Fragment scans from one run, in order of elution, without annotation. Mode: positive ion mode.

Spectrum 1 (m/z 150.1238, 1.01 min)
105.055 8
106.068 8
107.069 9
108.084 9
118.063 11
119.075 7
120.080 38
122.093 6
134.097 67
134.937 6
135.104 100
135.126 11
136.108 17
148.112 6
150.127 10

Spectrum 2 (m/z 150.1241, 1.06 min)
90.900 10
90.978 11
103.055 7
106.065 10
107.080 7
108.083 9
118.934 9
120.081 27
120.124 8
121.915 5
121.961 5
132.084 11
134.095 44
134.943 11
135.105 100
135.899 7
136.107 18
138.093 8
139.951 8
150.126 14

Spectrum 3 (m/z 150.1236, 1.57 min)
105.071 9
106.060 8
108.079 8
116.936 9
118.082 4
120.082 10
124.975 10
134.097 48
134.944 3
135.105 100
136.111 9
136.172 7
137.115 4
138.088 9
139.098 11
144.016 6
150.127 24

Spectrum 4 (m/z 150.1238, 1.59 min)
79.063 12
90.904 6
104.048 8
106.063 8
107.075 9
115.055 6
118.067 11
120.081 25
121.081 8
133.091 11
134.097 54
134.943 12
135.105 100
136.113 19
138.948 11

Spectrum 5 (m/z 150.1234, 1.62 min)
88.973 5
95.070 8
102.050 6
104.005 5
106.067 9
107.073 6
111.985 5
116.939 5
119.073 6
120.081 15
121.095 8
122.941 4
130.956 7
132.084 6
134.096 39
134.947 3
135.105 100
136.105 7
137.110 4
150.126 11

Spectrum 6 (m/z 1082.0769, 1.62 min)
117.070 11
143.851 11
144.080 100
145.083 14
157.088 14
161.108 82
162.114 29
162.191 7
162.942 5
163.143 9
267.156 9
347.013 4
834.468 8
908.999 8
922.020 7
924.611 7
932.763 9

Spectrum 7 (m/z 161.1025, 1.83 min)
101.947 13
103.055 13
105.065 16
115.054 50
116.051 20
116.931 11
117.061 44
118.063 15
120.950 13
126.045 5
127.053 11
128.051 13
134.945 19
140.973 13
142.063 14
142.069 10
142.077 16
143.074 100
144.080 36
145.062 17
145.090 12
146.082 12
155.060 19
156.062 18

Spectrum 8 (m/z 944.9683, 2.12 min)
455.303 69
575.041 100
713.810 95
737.435 93
799.396 79
926.148 45

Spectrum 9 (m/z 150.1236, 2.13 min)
104.007 7
106.065 9
107.067 9
117.070 5
120.081 24
120.139 2
121.935 6
132.086 2
134.098 36
134.944 5
135.105 100
136.109 13
137.031 8
137.122 4
150.127 16

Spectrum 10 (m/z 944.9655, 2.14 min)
115.044 100
449.883 88
697.911 60
735.215 35
741.878 58
766.515 75
772.787 61
853.913 72
866.064 58
927.742 37

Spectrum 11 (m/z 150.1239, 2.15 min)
54.929 3
93.072 10
95.074 13
103.053 14
116.116 5
116.930 13
120.083 19
121.083 6
122.018 12
122.097 12
132.081 15
134.098 66
134.954 11
135.105 100
136.107 13
137.105 12
144.937 12
148.117 13

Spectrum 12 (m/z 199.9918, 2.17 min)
102.096 15
109.062 14
112.955 11
116.933 20
120.956 18
122.950 16
128.953 16
129.943 15
134.947 16
138.951 47
140.955 30
142.974 21
151.953 12
156.958 62
157.966 11
158.969 100
159.968 14
160.969 11
174.972 37
175.968 9
176.981 32
177.171 15
178.980 17
181.054 12
194.980 11

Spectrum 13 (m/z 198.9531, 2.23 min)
114.942 9
116.931 7
118.932 21
120.950 14
122.949 7
123.947 16
124.113 13
125.015 7
128.847 7
128.912 13
134.940 14
138.952 34
140.962 32
147.082 13
152.953 21
156.964 100
157.960 25
158.971 40
162.927 15
168.925 34
168.964 11
174.975 66
175.981 19
176.982 34
178.972 9
179.219 5
181.937 16
188.969 11
192.982 19

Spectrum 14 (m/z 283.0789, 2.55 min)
89.037 4
99.989 7
107.965 10
109.105 8
113.129 10
119.029 3
121.101 10
128.987 9
135.111 8
136.063 100
137.058 17
137.096 9
146.993 7
152.059 8
159.146 8
165.014 8
166.932 6
186.953 7
192.910 11
214.956 9
215.035 7
226.917 7
229.216 10
235.014 5
236.159 7
245.885 6
246.934 9
248.898 7
251.907 9
252.906 3
257.129 9
260.912 6
262.928 8
263.900 8
264.104 7

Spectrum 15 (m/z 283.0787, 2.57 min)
99.042 8
119.036 22
119.974 8
127.938 10
129.100 9
130.934 6
132.941 12
132.982 10
133.049 13
136.063 100
137.062 10
148.995 12
156.120 10
160.987 9
161.138 11
169.135 9
170.923 9
174.901 9
176.899 10
176.917 7
183.907 12
194.914 7
197.926 9
208.924 7
210.919 12
223.108 6
226.873 6
233.208 8
239.178 11
244.956 8
248.904 9
249.022 6
263.919 8
280.167 12
280.947 11
281.140 7

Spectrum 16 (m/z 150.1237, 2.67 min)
91.054 8
103.065 13
104.050 8
106.067 9
109.080 8
115.055 7
116.934 19
119.071 6
120.081 17
134.097 48
134.120 6
134.944 2
135.105 100
136.108 14
138.965 10
140.996 4
148.114 14
150.126 30

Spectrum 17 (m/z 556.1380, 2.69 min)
136.063 100
137.065 18
137.897 12
138.165 11
152.057 11
195.114 12
207.085 20
207.895 4
211.145 7
213.124 15
234.087 14
251.004 5
267.124 13
268.133 13
303.109 18
309.837 12
361.974 9
385.068 19
392.433 12
409.170 9
416.212 19
421.773 19
425.057 7
425.829 4
431.767 15
435.269 7
450.805 5
472.045 16
494.279 13
496.813 7
541.902 13

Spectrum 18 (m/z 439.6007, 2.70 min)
118.923 20
136.061 100
136.079 39
152.059 21
200.989 20
212.973 17
216.094 17
232.027 17
234.108 16
237.182 18
237.240 23
257.091 18
280.113 18
283.048 17
313.209 19
314.065 17
319.883 16
320.328 20
325.244 19
329.920 17
332.072 32
346.009 17
358.250 16
360.877 18
361.255 20
366.204 19
368.986 16
372.884 26
381.258 17
388.418 25
397.031 19
416.870 17
418.766 19
420.189 22
423.741 18
430.259 17

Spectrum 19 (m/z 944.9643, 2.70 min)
204.085 89
353.265 58
644.022 83
652.707 68
744.081 55
746.787 35
748.762 42
750.081 58
750.315 32
755.902 100
791.309 82
799.267 72
809.348 68
838.670 71
909.760 29
918.763 35
932.398 42

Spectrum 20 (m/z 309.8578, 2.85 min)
110.074 18
125.024 23
128.055 23
129.102 100
130.108 20
139.088 17
148.061 95
151.089 17
156.028 21
156.113 18
165.006 22
168.150 18
185.164 20
196.110 20
199.098 17
199.181 35
199.947 26
201.131 24
205.136 17
208.102 16
222.048 20
223.031 21
226.152 36
227.166 17
228.970 17
232.058 17
239.164 17
257.199 25
266.900 20
267.183 20
271.920 21
279.218 21
298.120 21
301.677 27
302.683 18
306.954 18

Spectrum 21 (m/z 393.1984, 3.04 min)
129.105 75
136.073 93
137.082 93
149.023 94
152.032 97
157.129 91
164.074 93
166.059 84
191.126 84
207.115 91
215.149 88
226.977 87
227.917 100
228.133 72
239.073 74
244.131 72
251.095 87
253.172 75
256.877 77
260.196 70
265.941 90
270.894 91
271.910 77
283.196 77
305.160 74
305.205 74
307.114 80
312.913 80
313.202 70
317.152 74
322.901 90
327.880 77
330.923 74
337.371 83
337.880 94
371.103 74

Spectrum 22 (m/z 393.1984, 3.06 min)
110.072 79
111.070 66
111.089 58
117.064 84
120.080 84
131.084 91
134.049 66
139.053 69
140.067 88
140.100 62
147.072 66
149.021 92
151.099 66
157.064 75
159.091 61
169.135 91
197.126 60
201.122 77
214.192 65
225.176 71
231.052 69
239.939 88
240.908 62
255.110 75
259.121 70
267.085 82
273.916 71
311.166 61
313.364 73
319.154 77
340.174 75
370.459 100
371.870 77
372.215 64
381.266 78
391.322 70

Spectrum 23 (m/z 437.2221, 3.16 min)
102.056 40
129.055 40
129.106 43
132.102 36
136.075 43
153.013 37
156.083 55
171.113 38
180.100 45
187.147 36
206.072 100
207.104 40
209.100 37
248.865 38
262.816 53
264.056 40
272.173 36
276.028 56
284.135 44
291.172 39
292.907 36
294.858 40
294.950 39
299.221 48
312.871 48
330.846 51
349.134 41
352.190 49
361.880 50
396.937 38
405.147 46
407.650 50
411.032 37
418.860 42
422.166 44
429.703 49

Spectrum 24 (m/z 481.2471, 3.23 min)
118.074 95
129.105 73
218.151 63
226.166 85
240.140 78
247.113 72
252.182 67
256.999 92
275.086 67
275.962 72
281.133 66
284.222 94
292.069 55
293.111 67
295.111 55
297.135 67
297.958 72
309.210 85
313.146 81
323.170 66
335.033 78
342.188 82
367.130 81
370.900 84
373.976 69
374.149 82
374.989 92
384.151 75
386.194 75
388.206 85
391.129 78
425.148 54
441.126 73
479.028 58
479.189 100
479.246 58

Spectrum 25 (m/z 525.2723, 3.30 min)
116.073 66
129.107 78
130.049 67
131.077 62
136.077 67
181.084 83
193.115 70
200.071 71
209.096 71
234.102 67
240.167 75
264.169 72
271.130 62
277.097 63
282.168 64
284.114 63
300.192 67
305.133 74
308.171 61
312.916 66
332.092 69
336.681 70
340.658 100
346.031 70
361.436 76
365.435 84
379.190 61
380.369 76
388.897 67
407.159 66
409.810 63
423.254 66
478.828 82
486.255 62
499.309 66
517.292 68

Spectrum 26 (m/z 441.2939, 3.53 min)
116.073 37
127.069 12
129.098 18
131.075 11
146.104 10
157.169 25
159.116 11
170.063 14
185.165 100
199.185 16
209.137 12
213.023 12
213.159 48
227.178 11
229.155 39
232.173 10
236.983 10
239.117 13
243.162 12
248.090 13
249.927 12
252.090 12
260.148 11
289.354 12
307.163 10
313.181 10
320.652 13
327.164 11
331.215 11
331.396 11
344.877 12
396.936 12
403.210 10
405.330 11
427.868 13
439.193 25

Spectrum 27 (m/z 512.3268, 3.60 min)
116.069 11
120.076 10
143.119 56
146.089 11
165.091 12
171.114 100
172.119 10
181.060 11
185.125 13
199.181 18
207.064 14
207.124 11
213.048 12
222.122 10
227.178 20
229.159 23
239.175 10
253.136 10
256.208 14
265.043 14
268.166 10
275.096 11
276.133 11
284.200 39
285.200 22
349.315 13
367.420 14
379.162 11
381.172 15
385.158 13
391.885 10
397.047 13
400.178 14
451.299 11
464.938 17
495.253 14

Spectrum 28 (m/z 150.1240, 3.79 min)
48.015 2
91.054 5
93.069 5
94.064 4
96.080 5
105.006 7
105.057 9
106.010 7
107.074 5
108.084 12
116.971 5
117.070 10
118.072 5
119.073 7
120.082 35
121.085 9
124.971 6
133.088 7
134.098 47
135.105 100
136.108 12
139.011 5
148.112 6
150.126 27

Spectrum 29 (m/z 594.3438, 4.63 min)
104.111 45
124.082 19
132.103 38
132.989 14
163.079 18
167.109 25
193.125 13
227.052 14
231.100 13
252.131 13
257.091 12
259.099 15
265.189 14
270.144 14
304.986 15
307.152 12
323.176 13
327.120 18
347.202 12
361.035 13
412.970 12
419.157 12
448.142 14
482.296 12
518.306 16
536.249 15
549.144 13
551.249 15
558.344 37
560.347 14
575.953 12
576.347 100
577.147 14
577.362 69
578.364 23
580.360 12

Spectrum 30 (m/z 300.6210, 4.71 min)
105.072 53
107.087 49
133.069 60
152.988 53
165.057 53
187.081 63
188.091 58
189.046 53
193.084 53
197.106 52
204.133 50
213.037 52
220.113 57
222.093 53
231.143 55
235.128 90
244.130 52
245.164 50
253.138 100
253.308 52
262.899 56
264.136 50

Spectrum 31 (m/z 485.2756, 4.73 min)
138.060 38
183.033 44
199.098 45
201.122 34
235.142 44
237.114 37
241.109 39
245.158 32
253.149 35
262.925 41
267.120 66
281.103 49
296.168 60
312.909 38
319.125 42
320.332 57
327.088 37
337.258 85
354.265 34
357.286 51
361.925 37
386.905 37
393.873 38
404.845 51
411.225 40
412.281 94
413.280 46
419.096 37
424.868 37
425.114 35
431.297 100
437.072 34
440.841 33
441.276 36
467.318 40
476.270 36

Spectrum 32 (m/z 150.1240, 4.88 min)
91.056 3
92.048 3
93.070 6
94.066 3
103.053 4
106.063 4
107.072 8
109.085 3
116.930 3
117.068 2
120.081 16
122.117 3
128.960 3
132.079 4
133.065 4
134.097 71
134.915 2
134.947 2
135.051 3
135.105 100
136.108 10
138.086 3
148.114 4

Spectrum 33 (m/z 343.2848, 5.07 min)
91.054 10
98.987 18
119.082 18
129.068 11
131.068 14
133.101 19
134.993 12
135.009 13
139.077 15
140.987 15
145.102 13
159.036 13
163.082 10
163.115 14
173.016 8
173.099 15
175.074 10
178.993 17
183.136 13
183.174 10
188.922 12
192.960 10
203.080 11
210.954 12
225.066 15
240.236 100
241.050 8
241.234 13
242.814 11
243.867 12
244.159 13
244.869 9
246.869 17
247.094 10
265.889 7
331.382 15

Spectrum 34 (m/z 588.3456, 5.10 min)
104.106 24
124.997 18
125.057 21
147.075 19
147.121 19
155.008 21
169.093 24
173.021 18
184.076 100
185.078 17
185.107 25
209.045 24
220.961 20
221.115 20
260.055 16
270.141 18
276.991 16
288.127 16
292.219 17
313.181 21
321.166 21
326.063 18
331.260 26
368.210 17
377.073 22
387.305 16
389.156 19
405.302 27
418.318 16
441.272 18
478.492 20
485.992 17
566.374 18
571.368 21
572.253 16
586.340 21

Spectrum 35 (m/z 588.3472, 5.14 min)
104.108 37
105.111 8
127.089 8
140.142 11
141.100 8
161.093 8
173.016 8
181.165 10
184.076 100
201.125 8
202.080 7
241.109 9
255.164 8
259.125 9
270.194 9
293.220 9
299.076 8
317.152 9
319.083 8
337.229 7
349.285 9
382.195 8
388.297 7
405.300 27
406.300 8
418.297 14
419.883 8
439.310 9
454.459 11
479.303 7
485.270 9
530.282 9
531.250 9
570.004 13
570.359 12
584.785 8

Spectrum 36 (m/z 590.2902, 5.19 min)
104.107 9
129.100 13
147.113 13
155.065 11
175.153 10
177.991 10
184.075 100
185.080 16
186.078 11
213.147 11
239.092 15
257.114 12
262.161 10
276.941 10
279.161 12
282.102 11
323.030 11
323.163 15
331.259 9
349.280 18
359.302 11
361.289 11
385.217 11
397.381 11
405.315 28
406.306 23
431.189 9
440.416 9
444.078 9
456.987 9
458.238 11
485.286 12
486.270 9
493.232 13
515.782 10
588.369 19

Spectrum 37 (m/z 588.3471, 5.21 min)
147.109 9
149.087 10
153.092 9
163.069 12
173.019 9
175.156 11
179.148 9
184.075 100
185.078 11
187.073 10
221.098 8
231.137 12
258.101 9
260.057 8
265.144 8
291.118 8
297.042 8
310.082 11
311.258 9
332.267 9
334.931 8
361.165 8
363.180 9
363.878 10
401.278 8
405.327 9
406.300 20
462.047 12
470.223 11
476.771 9
485.279 22
509.303 12
529.243 8
529.289 9
537.737 10
572.311 9

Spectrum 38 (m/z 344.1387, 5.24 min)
97.099 18
98.975 36
105.037 19
109.021 23
119.021 20
123.087 24
126.983 19
129.042 26
133.104 23
143.001 18
147.031 57
153.030 22
156.006 21
156.038 100
157.035 20
159.000 32
161.048 19
168.109 22
171.009 20
175.154 19
182.095 34
187.975 18
191.019 22
192.052 21
201.007 20
203.026 19
207.102 19
219.052 21
221.041 26
228.053 100
238.063 23
250.982 20
263.125 86
265.115 25
293.054 55
307.231 50

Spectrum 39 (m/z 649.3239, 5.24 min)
95.086 16
109.104 22
111.119 18
115.038 15
122.106 18
123.119 31
128.042 17
131.089 15
135.095 16
135.116 53
147.118 23
149.133 27
159.116 16
163.118 15
164.065 16
169.073 16
173.122 18
192.143 16
209.016 16
215.179 69
216.185 22
233.193 100
234.198 30
241.146 17
251.199 21
297.135 16
307.233 22
308.238 16
325.238 29
344.154 15
359.125 16
371.000 17
379.221 20
440.157 15
536.640 19
554.109 18

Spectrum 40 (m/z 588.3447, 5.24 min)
104.109 19
123.085 15
125.000 14
135.111 13
173.020 32
175.114 13
175.151 17
184.076 100
185.078 23
251.175 14
275.169 14
295.179 17
297.128 13
297.925 13
307.079 16
316.869 18
317.280 13
327.132 20
331.257 18
332.267 13
333.269 17
349.274 13
365.219 13
367.138 13
399.220 14
399.665 16
405.306 45
406.389 14
413.218 18
418.294 14
451.499 17
464.184 14
478.180 13
503.285 18
505.175 16
586.254 18

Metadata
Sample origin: Acropora yongei
MS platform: maXis
Material: coral tissue extract
Extract: 70% methanol
Method: C18 UPLC, positive ESI, maXis Q-TOF
Project: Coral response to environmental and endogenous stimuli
